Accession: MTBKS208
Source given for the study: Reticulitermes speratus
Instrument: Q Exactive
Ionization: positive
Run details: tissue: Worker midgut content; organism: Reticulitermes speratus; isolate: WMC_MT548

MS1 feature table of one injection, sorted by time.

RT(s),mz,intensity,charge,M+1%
1077,509.2419,8.0e4,-,-
1077,395.3634,7.9e4,-,-
1077,410.2459,7.8e4,-,-
1077,450.1932,5.6e4,-,-
1077,425.2310,5.0e4,-,-
1077,402.3156,4.8e4,-,-
1077,321.2467,4.4e4,-,-
1077,740.4647,4.2e4,-,-
1077,480.2932,3.7e4,-,-
1077,476.3066,3.5e4,-,-
1077,436.3422,3.4e4,-,-
1077,350.8925,2.7e4,-,-
1077,343.2843,2.7e4,-,-
1077,346.9844,2.6e4,-,-
1077,283.2254,2.6e4,-,-
1077,349.9973,2.6e4,-,-
1079,348.0703,4.2e4,-,-
1079,418.2425,3.0e4,-,-
1081,394.3526,3.7e4,-,-
1081,307.9768,2.9e4,-,-
1083,392.9938,2.5e4,-,-
1085,524.3714,1.0e5,1,33
1085,425.9148,2.8e4,-,-
1085,227.0162,2.6e4,-,-
1087,657.3937,2.6e4,-,-
1089,408.3682,6.2e4,-,-
1089,318.1532,2.7e4,-,-
1089,281.2474,2.5e4,-,-
1091,413.3374,7.2e4,-,-
1092,317.9358,3.8e4,-,-
1092,702.5362,2.7e4,-,-
1092,318.2558,2.3e4,-,-
1093,656.3903,6.7e4,-,-
1093,672.3637,2.9e4,-,-
1095,784.4900,2.6e4,-,-
1095,304.1928,2.5e4,-,-
1097,304.2298,4.6e4,-,-
1097,346.9748,2.8e4,-,-
1098,415.3419,2.7e4,-,-
1100,497.3264,3.5e4,-,-
1104,332.9595,2.6e4,-,-
1104,658.5106,2.4e4,-,-
1105,422.3628,5.2e4,-,-
1105,364.3422,3.7e4,-,-
1105,314.9435,3.0e4,-,-
1105,241.2037,2.4e4,-,-
1107,379.0976,3.0e4,-,-
1111,420.3837,5.2e4,1,42
1111,514.3531,5.0e4,-,-
1111,527.3560,3.8e4,-,-
1112,454.3893,3.1e4,-,-
1112,522.4004,3.1e4,-,-
1112,513.8431,3.0e4,-,-
1112,401.7636,2.8e4,-,-
1112,395.2768,2.7e4,-,-
1114,482.3244,9.0e4,1,26
1114,480.2343,2.5e4,-,-
1114,403.2325,2.5e4,-,-
1116,388.3423,2.4e4,-,-
1118,432.2803,2.3e4,-,-
1120,873.5468,2.5e4,-,-
1122,435.3946,7.1e4,1,32
1122,794.3244,3.7e4,-,-
1122,320.3160,2.8e4,-,-
1123,476.3067,3.4e4,-,-
1125,772.4607,3.1e4,-,-
1126,339.0451,2.5e4,-,-
1129,702.4709,4.7e4,-,-
1132,533.8426,3.7e4,-,-
1136,359.9937,3.8e4,-,-
1136,332.0681,3.6e4,-,-
1139,432.2802,2.4e4,-,-
1141,828.5169,2.8e4,-,-
1141,304.3076,2.7e4,-,-
1143,471.3262,4.6e4,-,-
1143,360.1918,2.7e4,-,-
1145,379.0975,2.7e4,-,-
1145,274.0178,2.4e4,-,-
1147,394.2166,1.0e5,1,29
1149,291.2680,2.5e4,-,-
1149,332.9594,2.5e4,-,-
1150,373.9629,4.2e4,-,-
1150,513.8426,3.1e4,-,-
1150,690.4710,2.4e4,-,-
1152,404.1591,4.9e4,-,-
1152,680.4133,4.2e4,-,-
1155,436.3785,1.6e5,1,32
1155,297.0824,3.0e4,-,-
1155,304.3036,2.8e4,-,-
1157,304.2299,5.1e4,-,-
1159,420.3191,2.8e4,-,-
1159,334.9123,2.5e4,-,-
1160,265.0079,2.4e4,-,-
1162,304.2665,4.8e4,-,-
1162,385.2198,3.0e4,-,-
1163,784.4902,3.0e4,-,-
1163,251.1279,2.5e4,-,-
1165,256.2272,3.2e4,-,-
1166,312.9429,5.0e4,-,-
1168,318.1531,3.3e4,-,-
1168,660.2749,2.8e4,-,-
1168,330.9156,2.6e4,-,-
1168,304.1934,2.6e4,-,-
1168,336.9093,2.6e4,-,-
1168,253.9876,2.4e4,-,-
1170,399.3583,2.8e4,-,-
1170,555.3536,2.7e4,-,-
1172,350.0602,5.9e4,-,-
1174,332.2794,5.0e4,-,-
1174,320.2069,2.6e4,-,-
1175,436.3421,3.2e4,-,-
1175,480.2343,3.1e4,-,-
1175,261.9610,2.6e4,-,-
1175,468.4049,2.5e4,-,-
1177,386.3265,3.3e4,-,-
1179,244.1908,9.9e4,-,-
1179,271.2267,9.4e4,-,-
1179,270.2427,4.1e4,-,-
1179,368.3157,2.6e4,-,-
1179,284.9356,2.5e4,-,-
1181,226.1801,9.0e4,-,-
1181,696.4381,5.4e4,-,-
1181,250.1777,5.0e4,-,-
1181,242.2114,4.1e4,-,-
1181,303.2321,3.7e4,-,-
1181,243.1955,2.7e4,-,-
1181,227.2119,2.4e4,-,-
1181,241.1224,2.4e4,-,-
1181,308.0130,2.4e4,-,-
1185,605.4294,5.9e4,-,-
1185,267.0088,3.0e4,-,-
1185,375.0063,2.5e4,-,-
1187,266.1986,2.6e4,-,-
1187,310.9774,2.3e4,-,-
1189,288.9932,2.3e4,-,-
1191,341.9046,2.7e4,-,-
1194,308.2944,3.3e4,-,-
1196,716.4866,8.9e4,1,41
1196,480.2342,3.1e4,-,-
1196,394.3528,3.0e4,-,-
1196,614.4837,2.9e4,-,-
1199,541.2690,5.8e4,-,-
1202,406.3291,7.8e4,-,-
1202,339.3450,5.7e4,-,-
1202,658.5102,2.9e4,-,-
1202,676.2982,2.8e4,-,-
1203,510.3925,2.9e4,-,-
1205,429.4052,2.8e4,-,-
1206,323.9571,2.4e4,-,-
1210,265.0078,2.6e4,-,-
1210,328.0114,2.4e4,-,-
1212,960.5951,2.8e4,-,-
1212,326.2951,2.6e4,-,-
1213,266.9381,3.8e4,-,-
1215,422.3031,6.9e4,1,40
1215,456.4049,4.4e4,-,-
1215,297.0825,2.5e4,-,-
1219,256.2634,2.6e4,-,-
1219,441.8884,2.5e4,-,-
1219,356.2793,2.4e4,-,-
1221,466.3293,5.6e4,-,-
1221,260.1535,2.7e4,-,-
1221,327.9533,2.7e4,-,-
1223,279.0323,2.5e4,-,-
1226,256.2271,3.3e4,-,-
1226,365.8668,2.4e4,-,-
1226,296.9708,2.4e4,-,-
1228,292.0283,2.5e4,-,-
1230,372.8831,2.7e4,-,-
1230,784.4905,2.6e4,-,-
1230,276.1210,2.4e4,-,-
1233,555.3538,3.7e4,-,-
1234,373.2881,8.0e4,1,26
1234,468.3449,3.6e4,-,-
1234,828.5161,2.7e4,-,-
1236,401.7635,2.7e4,-,-
1237,432.3683,3.6e4,-,-
1239,674.4391,3.2e4,-,-
1241,342.9625,2.6e4,-,-
1247,271.2268,7.3e4,-,-
1247,270.2427,4.1e4,-,-
1247,397.3314,2.8e4,-,-
1247,336.9092,2.3e4,-,-
1248,226.1802,9.6e4,-,-
1248,386.3265,6.4e4,-,-
1248,265.1381,4.7e4,-,-
1248,250.1778,4.2e4,-,-
1248,378.9781,3.2e4,-,-
1248,245.1747,2.7e4,-,-
1248,341.9045,2.6e4,-,-
1250,346.9846,3.0e4,-,-
1250,338.0091,2.9e4,-,-
1250,350.8924,2.8e4,-,-
1250,317.9357,2.8e4,-,-
1250,348.9218,2.4e4,-,-
1252,436.3787,4.6e4,-,-
1252,272.0107,3.0e4,-,-
1253,491.4574,1.1e5,1,37
1256,345.0181,4.6e4,-,-
1258,415.3419,2.9e4,-,-
1258,296.9708,2.4e4,-,-
1258,658.5103,2.4e4,-,-
1260,260.1936,3.1e4,-,-
1260,463.4259,2.8e4,-,-
1269,702.5369,2.4e4,-,-
1271,562.3502,3.5e4,-,-
1271,365.8664,2.4e4,-,-
1273,336.3262,3.2e4,-,-
1274,676.2980,2.5e4,-,-
1274,322.8682,2.5e4,-,-
1274,334.9595,2.4e4,-,-
1274,304.2717,2.4e4,-,-
1276,628.1952,1.2e5,1,48
1276,326.2951,2.7e4,-,-
1277,432.3838,2.6e4,-,-
1279,960.5959,2.4e4,-,-
1283,395.2766,3.1e4,-,-
1283,251.1278,2.5e4,-,-
1285,447.3262,1.3e5,1,23
1285,392.9939,2.9e4,-,-
1285,518.4055,2.7e4,-,-
1285,300.0241,2.6e4,-,-
1286,490.3321,1.3e5,1,33
1286,290.9125,4.4e4,-,-
1286,452.2695,3.5e4,-,-
1286,658.4059,3.3e4,-,-
1286,241.2035,3.2e4,-,-
1286,589.2485,2.8e4,-,-
1286,311.9456,2.4e4,-,-
1288,471.3008,1.5e5,1,24
1288,395.2203,3.3e4,-,-
1288,784.4900,2.8e4,-,-
1288,794.3247,2.6e4,-,-
1288,372.8831,2.4e4,-,-
1291,533.8426,4.9e4,-,-
1291,335.2218,2.8e4,-,-
1293,344.3526,2.7e4,-,-
1293,697.4412,2.6e4,-,-
1297,614.4840,2.7e4,-,-
1300,458.3994,4.8e4,-,-
1300,565.3626,2.7e4,-,-
1302,401.7636,3.4e4,-,-
1302,492.3450,3.2e4,-,-
1302,334.9595,2.7e4,-,-
1302,343.3027,2.5e4,-,-
1303,334.3104,1.1e5,1,23
1303,350.8926,2.7e4,-,-
1304,417.3363,2.8e4,-,-
1304,297.0824,2.4e4,-,-
1306,399.3258,2.6e4,-,-
1306,323.9570,2.6e4,-,-
1308,332.9594,2.7e4,-,-
1310,323.9315,3.2e4,-,-
1310,375.0066,2.4e4,-,-
1311,380.0165,4.0e4,-,-
1311,234.9463,2.5e4,-,-
1311,425.9144,2.5e4,-,-
1316,584.4313,4.4e4,-,-
1319,512.3308,3.4e4,-,-
1319,245.9451,2.4e4,-,-
1321,676.2978,3.9e4,-,-
1323,487.3823,2.7e4,-,-
1324,304.2299,5.5e4,-,-
1324,420.3192,5.0e4,-,-
1324,458.3843,2.6e4,-,-
1326,619.6140,6.5e4,-,-
1326,293.2839,5.2e4,-,-
1326,828.5168,3.1e4,-,-
1326,469.2853,2.8e4,-,-
1326,238.9525,2.6e4,-,-
1328,327.3368,1.0e5,1,17
1328,339.1314,4.2e4,-,-
1329,486.3790,8.5e4,-,-
1329,433.2137,2.6e4,-,-
1331,456.2899,1.5e5,1,35
1331,473.3420,8.0e4,1,27
1331,437.2588,7.2e4,-,-
1331,396.2320,4.2e4,-,-
1331,380.2095,4.0e4,-,-
1331,378.2094,2.9e4,-,-
1331,279.0416,2.6e4,-,-
1333,681.2532,4.0e4,-,-
1333,342.9624,3.0e4,-,-
1333,372.8831,2.6e4,-,-
1333,304.3019,2.4e4,-,-
1336,386.2537,2.5e4,-,-
1338,760.2204,5.1e4,-,-
1338,251.1853,3.2e4,-,-
1338,246.1700,2.7e4,-,-
1338,306.8941,2.7e4,-,-
1338,276.1210,2.5e4,-,-
1339,969.3216,8.2e4,1,86
1339,916.4111,7.3e4,-,-
1339,499.2052,4.9e4,-,-
1339,1037.3085,3.8e4,-,-
1339,637.4690,3.7e4,-,-
1339,375.0060,3.1e4,-,-
1339,320.2068,3.1e4,-,-
1339,339.9040,2.9e4,-,-
1339,437.3240,2.5e4,-,-
1339,441.8882,2.5e4,-,-
1342,902.8965,1.5e5,-,-
1342,904.8730,7.3e4,-,-
1342,335.2221,3.1e4,-,-
1342,271.9163,2.4e4,-,-
1344,364.9864,4.1e4,-,-
1344,526.4315,4.0e4,-,-
1344,614.4837,3.1e4,-,-
1344,241.2161,2.9e4,-,-
1344,334.9595,2.9e4,-,-
1346,301.1260,1.1e5,-,-
1347,307.2560,2.8e4,-,-
1349,298.0727,3.4e4,-,-
1349,385.3503,2.6e4,-,-
1353,295.0036,9.2e4,-,-
1353,512.3307,3.2e4,-,-
1353,346.9749,2.8e4,-,-
1354,343.3027,2.6e4,-,-
1357,593.9444,2.8e4,-,-
1357,341.9048,2.5e4,-,-
1359,794.3246,3.5e4,-,-
1359,401.3412,2.5e4,-,-
1360,533.8425,4.5e4,-,-
1360,356.0757,2.9e4,-,-
1360,321.2060,2.7e4,-,-
1362,330.9766,2.6e4,-,-
1364,423.7767,4.7e4,-,-
1364,528.4262,3.8e4,-,-
1364,422.3263,2.8e4,-,-
1364,348.9218,2.5e4,-,-
1365,455.2963,3.6e4,-,-
1365,260.1535,2.8e4,-,-
1365,394.3526,2.5e4,-,-
1367,832.2413,3.2e4,-,-
1367,385.2197,3.2e4,-,-
1367,425.9141,2.3e4,-,-
1368,477.2233,3.8e4,-,-
1368,465.1447,3.3e4,-,-
1368,255.9441,3.3e4,-,-
1368,273.1848,2.8e4,-,-
1368,620.4287,2.7e4,-,-
1370,368.4251,9.8e4,1,30
1370,454.2927,9.2e4,-,-
1370,571.4287,6.5e4,-,-
1370,272.0107,2.9e4,-,-
1370,240.9302,2.8e4,-,-
1372,445.1201,4.2e4,-,-
1374,549.9167,3.1e4,-,-
1374,395.2767,3.0e4,-,-
1374,251.1277,2.6e4,-,-
1375,350.8925,3.4e4,-,-
1375,277.9099,3.1e4,-,-
1377,342.9624,3.0e4,-,-
1377,312.9429,2.4e4,-,-
1378,549.4158,4.5e4,-,-
1378,282.9047,2.9e4,-,-
1380,828.5165,3.1e4,-,-
1382,326.2951,2.3e4,-,-
1383,674.4838,2.6e4,-,-
1385,304.2666,5.2e4,-,-
1387,512.3948,8.1e4,-,-
1387,527.4034,3.5e4,-,-
1387,223.0636,2.4e4,-,-
1387,334.9596,2.3e4,-,-
1389,319.2995,1.4e5,1,32
1389,353.3526,9.1e4,1,27
1389,358.3079,3.5e4,-,-
1389,304.1918,2.9e4,-,-
1389,832.2409,2.4e4,-,-
1390,374.2818,1.2e5,1,27
1390,381.3838,3.1e4,-,-
1390,378.9779,2.8e4,-,-
1392,491.4577,4.5e4,-,-
1392,345.9395,3.2e4,-,-
1393,256.2271,3.9e4,-,-
1393,311.0132,3.5e4,-,-
1393,784.4899,2.9e4,-,-
1393,622.4445,2.8e4,-,-
1393,833.2417,2.7e4,-,-
1397,505.3899,3.2e4,-,-
1397,286.9266,2.7e4,-,-
1397,409.2716,2.5e4,-,-
1399,388.3422,1.2e5,1,24
1399,377.0185,3.6e4,-,-
1400,304.2298,5.6e4,-,-
1400,379.0976,3.1e4,-,-
1400,794.3249,2.4e4,-,-
1402,332.9594,2.4e4,-,-
1404,478.1782,5.9e4,1,47
1404,316.0016,5.4e4,-,-
1407,386.2536,3.1e4,-,-
1407,653.4152,2.9e4,-,-
1407,483.3766,2.6e4,-,-
1412,611.4672,5.1e4,-,-
1412,685.4440,4.1e4,-,-
1412,669.4705,3.6e4,-,-
1412,304.3008,2.9e4,-,-
1413,629.4780,7.0e4,1,41
1413,337.1970,2.4e4,-,-
1413,334.9596,2.4e4,-,-
